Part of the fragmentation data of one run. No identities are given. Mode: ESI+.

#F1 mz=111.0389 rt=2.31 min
strong (>30%): 87.0042 87.0202 88.0375 90.9467 96.0127 99.0112 105.0169
medium (5-30%): 97.9272 99.9460

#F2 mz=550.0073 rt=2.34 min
strong (>30%): 115.9585 167.0760 221.0741 252.1240 257.9781 305.9279 321.9374 365.1326 411.9563 441.0886 485.0341 499.5225 519.0045 525.9886 526.9849 541.5067 545.9473 547.3463

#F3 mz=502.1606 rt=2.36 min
strong (>30%): 502.1591
medium (5-30%): 111.1167 137.0656 137.0842 151.0186 220.9678 251.1780 274.9769 317.0882 318.0766 323.2274 333.8711 340.0855 440.2207 454.8847 457.1813 460.2681 499.3094

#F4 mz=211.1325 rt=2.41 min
strong (>30%): 97.9902 123.0444 135.0784 149.0610 151.0383 151.0969 152.0146 175.0892 177.0888 183.0694 192.0227 193.0184 193.1068 195.1245
medium (5-30%): 117.0832

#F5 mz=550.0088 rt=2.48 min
strong (>30%): 115.9608 268.9971 290.9391 304.1469 320.9228 326.7070 366.9697 373.2377 471.1170 473.9171 500.2960 526.9962 528.0148 537.5081 538.5060 542.5203 546.1564 547.4487

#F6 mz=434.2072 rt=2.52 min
strong (>30%): 110.0673 116.9863 133.0894 251.1654 292.8921 302.8828 303.0869 329.1224 364.1494 402.7685 434.2069
medium (5-30%): 159.0800 177.0966 271.0125 288.9251 324.1071 347.1975 416.2077

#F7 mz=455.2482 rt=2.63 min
strong (>30%): 455.2495
medium (5-30%): 88.0487 89.0595 99.0420 111.0444 133.0861 151.0969 155.0671 156.0707 157.0827 163.0739 177.0279 177.1090 243.1185 261.1265 305.1572 305.2192 411.2266

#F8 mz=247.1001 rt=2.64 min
strong (>30%): 107.0475 167.1043 169.0863 173.0487 184.1010 208.0854 211.1320 225.0825 229.0328 229.1478 247.0979
medium (5-30%): 141.1026 190.0690 203.0606

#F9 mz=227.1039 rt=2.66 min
strong (>30%): 227.1053
medium (5-30%): 85.0638 116.9842 147.0750 149.0609 153.0925 159.9689 163.0260 168.1441 169.0320 174.0727 181.0897 189.0345 190.9690 205.0953 209.1219 220.9915

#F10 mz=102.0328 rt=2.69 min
strong (>30%): 88.0220 92.0229 97.0268

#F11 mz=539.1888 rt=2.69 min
strong (>30%): 167.0683 181.0415 327.9874 402.1265 507.5161 537.2387 539.1879
medium (5-30%): 175.0339 224.9959 233.0733 311.1271 323.1631 375.1489 423.7525 461.0020 481.0103 499.1584 536.7387

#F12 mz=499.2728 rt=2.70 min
strong (>30%): 89.0579 112.0449 123.0423 133.0866 137.0580 151.0358 159.0751 181.0637 217.1071 228.1168 239.0259 243.1217 305.1620 438.2502 442.9905 443.7439 455.2403 499.2733

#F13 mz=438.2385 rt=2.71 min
strong (>30%): 272.0805 288.0541 288.8949 329.2199 342.2446 380.0819 381.0670 383.0564 430.4615
medium (5-30%): 322.8381

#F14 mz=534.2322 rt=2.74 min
strong (>30%): 137.0593 157.0832 165.9782 181.0470 183.0856 187.0963 285.1102 297.1090 327.0847 328.1317 347.1757 438.2505 451.1637 471.3892 479.1378 495.1961 502.0008 534.2275

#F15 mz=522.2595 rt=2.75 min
strong (>30%): 522.2601
medium (5-30%): 99.0438 187.0093 233.1889 237.0111 247.1305 293.0863 315.0493 318.8645 347.6945 372.8503 391.0976 411.0252 433.9001 466.0355 467.2636 519.7119 520.0246

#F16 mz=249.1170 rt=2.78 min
strong (>30%): 249.1143
medium (5-30%): 115.0742 116.8833 145.0666 146.0835 161.0621 175.0262 189.0920 203.0607 204.0789 207.0545 213.1108 215.1179 216.0782 231.0990 244.0868
weak (<5%): 227.1452

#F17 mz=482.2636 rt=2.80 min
strong (>30%): 241.0804 285.0930 334.0640 377.1580 482.2679
medium (5-30%): 140.0645 237.0081 249.1064 267.1520 309.1705 325.0137 352.0375 406.1312 444.1045 452.4930 463.1776 479.2990 480.2570

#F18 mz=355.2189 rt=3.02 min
strong (>30%): 129.0567 133.0839 153.0851 177.1110 205.0227 208.0997 211.1216 219.1130 257.0117 259.1129 269.1211 311.0921 322.1383 323.1524 338.1996 338.7159 346.7089 349.1830

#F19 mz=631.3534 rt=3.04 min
strong (>30%): 89.0573 133.0826 629.3113 631.3537
medium (5-30%): 99.0427 111.0443 130.0591 137.0602 155.0706 168.8305 199.0973 239.1469 319.1554 331.1814 342.1086 349.2056 391.1799 588.1317

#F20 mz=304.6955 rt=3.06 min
strong (>30%): 89.0579 113.0678 123.0423 130.0455 133.0851 133.1124 134.8220 162.0220 168.1003 177.1148 187.1206 199.1309 221.1372 235.0258 239.1642 295.1657 296.1798 296.6862

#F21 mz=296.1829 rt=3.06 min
strong (>30%): 89.0593 102.0677 124.0783 133.0842 146.0882 155.0986 168.1072 177.1063 237.1854 239.0842 241.0030 265.1572 279.1959 286.0837 296.1844
medium (5-30%): 149.1046 152.0587 182.0486

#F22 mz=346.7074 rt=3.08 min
strong (>30%): 89.0592 111.0442 131.0702 133.0856 177.1113 219.1233 241.1346 338.1945 338.6954
medium (5-30%): 122.0659 155.0694 163.0934 197.1093 243.1230 261.1297 263.1482 305.1568 327.1998

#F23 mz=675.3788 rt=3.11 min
strong (>30%): 133.0878 155.0699 283.1758 349.1849 573.2182 673.3419 675.3864
medium (5-30%): 172.0771 173.0854 195.1228 199.0999 242.8116 285.1342 301.0932 615.9314 632.3397 635.4026 661.3635

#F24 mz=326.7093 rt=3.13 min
strong (>30%): 89.0592 124.0814 133.0849 146.0905 155.0995 177.1116 243.1448
medium (5-30%): 80.0537 102.0677 119.1398 144.0792 147.0759 199.1257 212.1308 221.1379 265.1635 318.1945 319.1962

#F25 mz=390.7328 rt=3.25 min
strong (>30%): 89.0593 133.0880 155.0665 166.0873 219.1255 241.1419 360.2152 382.2165 382.7249
medium (5-30%): 102.0718 122.0674 125.0616 127.0435 177.1098 197.1138 329.9237 383.2153 384.7195

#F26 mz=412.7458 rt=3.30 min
strong (>30%): 89.0614 122.0652 133.0848 177.1115 241.1326 263.1489 307.1706 390.2054 404.2308 404.7295 412.7458
medium (5-30%): 102.0657 155.0714 186.0914 229.1293 255.0586 264.1515 351.2000

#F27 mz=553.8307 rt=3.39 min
strong (>30%): 89.0593 111.0441 133.0856 177.1129 545.3168 545.8131 553.8257
medium (5-30%): 178.1165 195.1248 243.1238 272.1591 283.1724 287.1453 327.2016 375.1996 382.2222 434.7448 523.3010

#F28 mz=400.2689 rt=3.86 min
strong (>30%): 400.2677
medium (5-30%): 95.0839 107.0503 119.0879 125.0127 175.0367 197.1568 204.1300 211.1824 218.0845 239.1613 286.2521 313.1856 321.2401 339.1443 349.1946 367.2023 367.2671

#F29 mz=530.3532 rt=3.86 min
strong (>30%): 87.0425 133.0874 147.1003 177.1126 181.1219 195.1259 203.0692 235.1540 239.1582 253.1227 269.0626 277.1055 335.8393 347.6981 432.1585 510.0050 525.2917 527.3075

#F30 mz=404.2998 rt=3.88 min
strong (>30%): 402.2830 404.3006
medium (5-30%): 85.0309 95.0917 145.0534 181.0845 181.1247 195.1704 207.1346 208.1028 231.1293 241.1360 276.1620 285.0595 336.9478 351.1988 364.7116 379.0831

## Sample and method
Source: Homo sapiens
Mass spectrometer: maXis
Method: C18 positive ESI, maXis Q-TOF
Clinical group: healthy
Treatment: personal products resumed
Material: skin swab, Armpit
Time: week 8
Study: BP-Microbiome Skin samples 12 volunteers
